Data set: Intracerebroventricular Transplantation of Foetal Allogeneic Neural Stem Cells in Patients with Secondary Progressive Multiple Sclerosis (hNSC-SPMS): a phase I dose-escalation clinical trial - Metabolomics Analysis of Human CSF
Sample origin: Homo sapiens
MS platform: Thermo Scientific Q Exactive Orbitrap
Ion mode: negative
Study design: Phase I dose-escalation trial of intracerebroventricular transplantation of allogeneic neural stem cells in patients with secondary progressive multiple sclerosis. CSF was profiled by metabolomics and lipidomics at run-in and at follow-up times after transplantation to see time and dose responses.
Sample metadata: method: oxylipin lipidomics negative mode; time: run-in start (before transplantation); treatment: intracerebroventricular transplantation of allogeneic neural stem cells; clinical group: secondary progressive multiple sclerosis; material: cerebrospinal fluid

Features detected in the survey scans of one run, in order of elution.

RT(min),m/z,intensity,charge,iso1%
2.42,226.0065,2.0e5,-,-
2.42,385.9618,1.9e5,1,24
2.42,242.0378,1.9e5,-,-
2.42,357.0080,1.5e5,1,19
2.42,243.0357,1.4e5,-,-
2.42,227.0042,1.3e5,-,-
2.42,291.0161,1.3e5,-,-
2.42,277.0158,1.3e5,-,-
2.42,223.3749,1.3e5,-,-
2.42,485.9778,1.2e5,1,16
2.42,383.9825,1.1e5,1,19
2.42,331.0090,9.7e4,-,-
2.42,222.6792,9.5e4,-,-
2.42,329.9275,9.3e4,-,-
2.42,287.0448,8.8e4,-,-
2.42,343.9620,7.9e4,-,-
2.42,330.9354,7.7e4,-,-
2.42,145.9298,7.6e4,-,-
2.42,152.9776,6.4e4,-,-
2.42,369.8976,6.0e4,-,-
2.42,240.0638,5.7e4,-,-
2.42,279.0128,5.4e4,-,-
2.42,309.0142,5.0e4,-,-
2.42,465.1105,4.7e4,-,-
2.42,342.9631,4.4e4,-,-
2.42,225.9154,4.4e4,-,-
2.42,551.1483,4.3e4,1,46
2.42,255.1967,4.0e4,-,-
2.42,341.9631,3.8e4,-,-
2.42,357.9667,3.7e4,-,-
2.42,756.0743,3.7e4,1,68
2.42,283.0863,3.3e4,-,-
2.42,507.9598,3.3e4,-,-
2.42,216.9664,3.0e4,-,-
2.42,459.9992,2.9e4,-,-
2.42,236.9121,2.6e4,-,-
2.42,331.9243,2.6e4,-,-
2.42,363.9085,2.5e4,-,-
2.42,355.0286,2.4e4,-,-
2.42,227.2015,2.4e4,-,-
